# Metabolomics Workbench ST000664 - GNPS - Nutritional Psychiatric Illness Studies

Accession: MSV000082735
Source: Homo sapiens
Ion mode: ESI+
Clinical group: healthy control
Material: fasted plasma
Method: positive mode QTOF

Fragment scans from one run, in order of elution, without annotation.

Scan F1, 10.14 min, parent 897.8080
261.2220(55), 263.2369(35), 337.2753(30), 575.5001(45), 576.5064(66),
597.4875(332), 598.4899(621), 599.5012(606), 600.5045(999), 601.5178(357),
602.5206(682), 604.5334(36), 624.5042(64), 862.7322(114), 880.7426(869),
894.8858(48)

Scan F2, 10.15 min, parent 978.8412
55.0581(9), 100.1126(71), 575.5002(13), 599.4881(10), 599.5115(29),
600.5096(18), 601.5179(83), 647.4767(12), 647.5049(34), 649.5087(40),
784.5510(11), 784.5944(28), 903.7347(9), 943.7571(10), 943.7980(16),
943.8296(26), 961.8073(10), 978.8391(999)

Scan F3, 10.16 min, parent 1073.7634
116.9678(61), 195.0361(984), 1073.7643(999)

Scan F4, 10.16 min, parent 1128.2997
221.0862(31), 281.0516(35), 295.1024(16), 341.0175(23), 355.0688(101),
369.1194(7), 415.0369(13), 429.0855(116), 503.1012(43), 577.1350(10),
651.1379(14), 1111.2811(23), 1111.3375(6), 1128.3080(999)

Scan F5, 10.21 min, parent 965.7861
59.0635(119), 429.3716(999), 430.3803(378), 445.3667(283), 488.4308(484),
503.4177(91), 504.4257(57)

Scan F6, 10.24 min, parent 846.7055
261.2216(31), 263.2372(56), 313.2732(35), 547.4702(761), 549.4852(999),
551.5024(335), 573.4852(927), 575.5010(684), 577.5169(67), 601.5165(792),
603.5320(75), 811.7154(75), 829.7253(305), 844.0294(47)

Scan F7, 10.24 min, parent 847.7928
263.2363(40), 547.4697(399), 548.4736(683), 549.4850(641), 550.4883(999),
551.5006(155), 552.5046(281), 573.4850(518), 574.4886(960), 575.5005(310),
576.5038(622), 578.5199(53), 601.5169(330), 602.5199(761), 604.5340(61),
812.7140(85), 830.7278(335), 845.0275(46)

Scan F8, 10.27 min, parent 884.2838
563.5020(82), 573.4852(149), 575.4980(198), 577.5149(150), 579.8196(304),
580.8286(271), 581.8386(131), 586.5909(46), 587.4990(74), 589.5173(54),
599.4969(216), 601.5135(137), 611.8792(150), 612.8843(126), 855.7379(103),
866.8272(230), 867.7396(68), 884.2747(999)

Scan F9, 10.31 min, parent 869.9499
250.2545(360), 523.4590(223), 537.4748(260), 537.4928(851), 547.4671(152),
561.4807(488), 563.5101(412), 572.4954(216), 572.5643(999), 575.4976(889),
587.4962(158), 589.5007(219), 599.4930(186), 811.5826(304), 811.6080(232),
811.6406(154), 852.8056(369), 866.9763(224)

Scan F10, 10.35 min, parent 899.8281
261.2214(43), 575.5004(62), 576.5048(111), 577.5173(63), 578.5203(121),
597.4866(68), 598.4890(142), 599.5013(610), 600.5042(962), 601.5164(662),
602.5191(999), 603.5325(239), 604.5360(464), 625.5158(74), 626.5204(177),
864.7473(118), 882.7579(853), 896.8967(56)

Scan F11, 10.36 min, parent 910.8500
262.2519(107), 264.2694(122), 563.5023(132), 565.5131(134), 577.5178(142),
589.5173(455), 591.5323(89), 611.5001(142), 612.6042(179), 613.5178(133),
623.5023(161), 628.6006(87), 630.6180(445), 637.5162(107), 828.7097(443),
892.8438(999), 893.7544(265), 903.7416(103)

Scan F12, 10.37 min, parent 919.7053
88.0773(19), 549.4844(12), 575.4968(6), 576.5075(9), 577.5109(8),
578.5204(5), 602.5125(5), 603.5351(68), 604.5359(132), 605.5487(5),
620.5264(6), 636.6356(5), 828.7114(5), 901.8779(9), 902.7766(11),
916.7563(10), 919.7078(999)

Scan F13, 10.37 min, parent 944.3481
59.0640(67), 88.0841(6), 100.1123(8), 114.0934(7), 195.0348(9),
575.5117(24), 577.5251(26), 600.5005(10), 601.5292(23), 603.5463(15),
641.5158(7), 645.4399(30), 671.4790(13), 828.6840(6), 926.7922(9),
926.8950(12), 927.7558(40), 944.3503(999)

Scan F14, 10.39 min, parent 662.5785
365.3206(82), 367.3351(128), 369.3495(999), 662.5869(244)

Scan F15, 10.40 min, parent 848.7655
239.2377(44), 263.2375(47), 265.2531(36), 313.2744(48), 547.4705(69),
549.4838(862), 551.4993(699), 575.4989(999), 577.5141(538), 603.5305(513),
831.7386(119), 846.0377(57), 848.7623(540)

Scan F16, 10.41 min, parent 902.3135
578.5289(26), 579.5178(58), 580.5311(44), 596.8502(42), 597.8599(703),
598.8542(26), 601.5159(213), 602.5170(506), 603.5266(211), 604.5324(215),
605.5383(77), 613.8886(334), 614.8871(34), 627.5190(25), 628.5236(30),
883.8683(46), 884.7701(96), 902.3225(999)

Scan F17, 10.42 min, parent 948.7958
311.2405(19), 601.5133(22), 603.5312(333), 627.5312(33), 647.4989(33),
649.5132(104), 651.5322(28), 931.7717(64), 948.7964(999)

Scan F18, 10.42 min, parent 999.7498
100.1135(176), 116.9666(54), 142.1209(31), 143.1228(34), 195.0356(999),
575.5021(49), 698.5291(33), 853.7293(58), 879.7366(116), 939.7339(96),
939.7586(32), 999.7566(847)

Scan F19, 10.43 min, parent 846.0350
184.0700(331), 252.2689(93), 546.5599(957), 547.4629(274), 547.5042(365),
548.5836(274), 549.4871(999), 573.4928(420), 574.4886(140), 574.5715(93),
600.4937(96), 600.5093(382), 601.5317(191), 787.5641(109), 787.6033(676),
787.6487(246), 828.8077(589), 828.8511(280)

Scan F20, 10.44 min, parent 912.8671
264.2681(75), 575.4999(94), 577.5146(96), 599.4991(150), 601.5143(156),
603.5336(78), 607.8537(240), 608.8580(957), 609.8643(999), 610.8702(894),
611.8773(574), 612.6059(88), 612.8806(396), 613.5165(122), 613.8878(138),
615.5338(281), 894.8597(599), 895.7742(186)

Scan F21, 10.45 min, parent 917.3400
611.8786(230), 612.8827(999), 613.8894(790), 614.8952(149), 914.3975(32),
917.3409(795)

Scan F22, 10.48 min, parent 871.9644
195.0372(166), 572.5734(999), 572.5935(203), 573.4765(570), 574.4883(503),
575.5019(367), 597.4667(249), 598.5943(166), 599.4744(125), 599.4959(208),
600.5187(437), 600.5956(250), 600.6239(167), 813.6095(194), 813.6658(935),
854.7151(223), 854.7499(298), 854.8143(447)

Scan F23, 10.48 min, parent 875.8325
263.2370(73), 264.2408(37), 265.2531(43), 313.2735(42), 339.2895(32),
574.4885(39), 575.4983(677), 576.5013(870), 577.5134(648), 578.5164(853),
601.5136(715), 602.5171(999), 603.5334(71), 604.5320(165), 840.7479(77),
858.7551(421), 872.9713(71)

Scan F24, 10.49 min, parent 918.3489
611.8981(49), 612.8823(325), 613.8872(999), 614.8951(313), 615.8947(31),
915.3940(34), 918.3430(671)

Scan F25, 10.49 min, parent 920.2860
612.8815(39), 613.8887(393), 614.8923(917), 615.8951(999), 616.8987(49)

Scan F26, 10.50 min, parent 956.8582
59.0636(37), 83.0868(5), 100.1134(76), 601.5200(5), 602.5222(9),
603.5222(6), 896.7016(6), 939.8409(7), 953.7651(7), 953.8135(5),
956.8555(999)

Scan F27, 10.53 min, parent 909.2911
601.5245(11), 603.5262(6), 603.8176(10), 604.8329(108), 605.8384(169),
606.8424(152), 607.8486(121), 608.8558(113), 609.8649(93), 610.8704(62),
611.8751(52), 612.8945(15), 613.8801(11), 625.4905(8), 625.5135(17),
627.5272(8), 905.7487(172), 909.2864(999)

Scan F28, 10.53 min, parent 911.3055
605.8438(11), 606.8411(199), 607.8510(210), 608.8552(190), 609.8638(163),
610.8675(146), 611.8767(97), 612.8788(51), 613.8835(14), 613.9026(7),
908.3904(10), 911.3049(999)

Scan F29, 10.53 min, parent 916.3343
610.8702(106), 611.8763(790), 612.8834(737), 613.8890(349), 614.8926(39),
916.3333(999)

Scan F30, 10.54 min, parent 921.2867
611.8763(64), 612.8832(65), 613.8895(198), 614.8925(575), 615.8953(999),
616.8976(898)

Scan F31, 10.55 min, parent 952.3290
59.0628(55), 601.5206(80), 603.5320(240), 604.5366(350), 605.5458(315),
606.5500(474), 607.5517(104), 649.5182(52), 650.5204(163), 651.5314(138),
652.5402(236), 653.5391(117), 654.5458(58), 655.5630(93), 758.5650(184),
934.7921(163), 935.8006(215), 952.3289(999)

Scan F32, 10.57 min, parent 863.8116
561.4825(43), 562.4874(85), 563.5001(560), 564.5040(999), 565.5153(196),
566.5193(369), 575.4996(161), 576.5027(355), 577.5154(167), 578.5192(335),
589.5151(304), 590.5193(627), 591.5325(34), 592.5350(71), 603.5308(180),
604.5352(450), 606.5488(40), 846.7537(60)

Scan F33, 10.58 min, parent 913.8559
264.2679(186), 591.5280(121), 592.5325(244), 608.8582(156), 609.8610(472),
610.8667(522), 611.8741(337), 612.8810(202), 613.8871(80), 615.6199(214),
616.5346(124), 630.6108(91), 631.6187(183), 632.6315(306), 633.6356(666),
855.7357(308), 895.8578(999), 896.7728(120)

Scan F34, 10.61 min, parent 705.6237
59.0635(292), 147.1171(52), 161.1348(59), 175.1514(57), 184.0755(54),
203.1855(42), 215.1787(63), 233.2264(45), 243.2138(122), 247.2403(73),
257.2302(79), 259.2419(128), 273.2615(87), 287.2772(143), 313.2915(82),
369.3521(999), 688.5013(52), 705.6187(842)

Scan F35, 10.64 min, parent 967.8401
59.0633(54), 605.5509(26), 625.5203(6), 627.5330(7), 882.7550(143),
885.7615(8), 907.7510(8), 909.7847(7), 932.8920(6), 950.8179(5),
964.7148(5), 967.8377(999)

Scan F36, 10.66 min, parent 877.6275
265.2533(49), 575.5025(105), 576.5056(186), 577.5161(893), 578.5192(999),
579.5323(100), 580.5347(164), 603.5320(687), 604.5352(889), 860.7753(120),
874.9785(49)

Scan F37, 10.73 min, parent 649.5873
81.0719(15), 161.1306(16), 163.1471(9), 165.1611(14), 189.1618(12),
203.1781(11), 219.2087(9), 249.1858(9), 273.2557(9), 287.2729(11),
347.2996(17), 355.3369(19), 361.3105(112), 369.3495(165), 373.3105(72),
401.3510(11), 631.5820(19), 649.5872(999)

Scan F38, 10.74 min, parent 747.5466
147.1154(69), 161.1337(85), 175.1479(42), 184.0726(43), 203.1763(44),
215.1743(45), 247.2417(37), 257.2239(48), 259.2325(57), 319.1949(799),
319.2217(53), 337.2055(74), 369.3510(999), 379.2184(391)

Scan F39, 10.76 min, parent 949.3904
611.8698(15), 612.8816(205), 613.8866(129), 631.5599(12), 643.9294(28),
644.9377(339), 645.9418(145), 949.3987(999)

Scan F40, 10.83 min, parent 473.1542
116.9684(133), 134.9791(32), 195.0357(732), 237.0829(999), 279.0934(102),
473.1565(172)

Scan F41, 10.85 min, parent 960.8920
415.3573(63), 441.3711(39), 645.5208(149), 673.5150(159), 737.6409(999),
943.8066(528)

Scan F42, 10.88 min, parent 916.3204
575.5006(124), 601.5280(44), 603.5303(271), 605.5537(51), 610.8809(43),
611.8757(474), 612.8829(465), 613.8919(213), 614.6269(63), 615.5286(95),
617.5473(522), 619.5572(105), 643.5612(72), 898.8665(65), 898.9004(110),
909.7844(392), 913.9399(57), 916.3331(999)

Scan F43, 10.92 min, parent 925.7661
430.3864(5), 577.5206(30), 578.4991(6), 602.5153(8), 603.5309(148),
604.5369(18), 605.5455(160), 605.5843(8), 607.5674(42), 625.5206(19),
626.5208(24), 629.5634(6), 631.5320(8), 631.5636(27), 908.7668(14),
922.7659(6), 922.7895(12), 925.7648(999)

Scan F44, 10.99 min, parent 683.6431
59.0625(342), 195.0332(83), 386.3703(44), 427.0064(123), 429.0796(46),
579.5309(71), 666.4539(96), 683.6381(999)

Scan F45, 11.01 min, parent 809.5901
184.0739(47), 321.2117(154), 369.3517(479), 381.2321(136), 749.5726(999),
750.5756(92), 767.5883(73), 809.5863(642)

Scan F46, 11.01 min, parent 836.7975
537.5252(530), 549.5078(34), 551.5016(53), 563.5375(999), 565.5168(33),
565.5488(74), 577.5139(181), 591.5765(41), 819.7731(125), 836.7971(623)

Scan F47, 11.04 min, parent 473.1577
116.9683(145), 134.9781(37), 195.0358(752), 237.0831(999), 279.0930(109),
473.1601(196)

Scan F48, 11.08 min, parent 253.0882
59.0632(441), 116.9681(654), 134.9781(52), 195.0361(999), 253.0881(120)

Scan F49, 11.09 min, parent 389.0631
116.9682(289), 134.9789(35), 195.0359(999), 371.0544(220), 389.0653(80)

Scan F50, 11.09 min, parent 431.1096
116.9682(168), 195.0352(672), 237.0824(999), 431.1131(95)

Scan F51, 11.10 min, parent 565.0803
116.9675(30), 195.0349(274), 268.9502(46), 310.9974(61), 329.0074(140),
353.0413(31), 371.0535(999), 565.0845(61)

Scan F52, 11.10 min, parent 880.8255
551.4966(51), 579.5324(700), 607.5611(451), 635.5907(28), 880.8278(999)

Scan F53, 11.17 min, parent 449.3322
59.0633(999), 195.0350(339), 197.0424(71), 253.0863(107), 255.0874(80),
255.0976(54), 449.3365(967)

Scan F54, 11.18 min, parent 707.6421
59.0635(286), 184.0741(44), 648.5622(89), 649.5258(9), 705.3640(28),
707.6447(999)

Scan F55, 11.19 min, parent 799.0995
217.0170(543), 393.0369(33), 411.0452(999), 587.0658(51), 605.0732(288),
799.0999(144)

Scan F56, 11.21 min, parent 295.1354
116.9686(520), 134.9796(68), 195.0364(970), 237.0834(999), 295.1352(42)

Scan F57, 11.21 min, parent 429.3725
59.0625(34), 116.9661(28), 137.0941(19), 163.1090(67), 165.0912(303),
184.8538(22), 191.1027(35), 193.0547(27), 195.0359(85), 205.1253(54),
219.1420(19), 235.0684(20), 289.2133(22), 329.0059(61), 371.0490(121),
383.3268(59), 401.3449(26), 429.3705(999)

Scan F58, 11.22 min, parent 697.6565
59.0629(324), 135.1193(32), 243.2060(35), 397.3788(647), 398.3850(999),
580.5306(32), 582.5354(154), 697.6573(918)

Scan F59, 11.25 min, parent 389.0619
116.9682(278), 134.9782(43), 195.0359(999), 371.0547(188), 389.0645(71)

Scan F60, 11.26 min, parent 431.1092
116.9685(159), 195.0357(679), 237.0825(999), 431.1120(95)
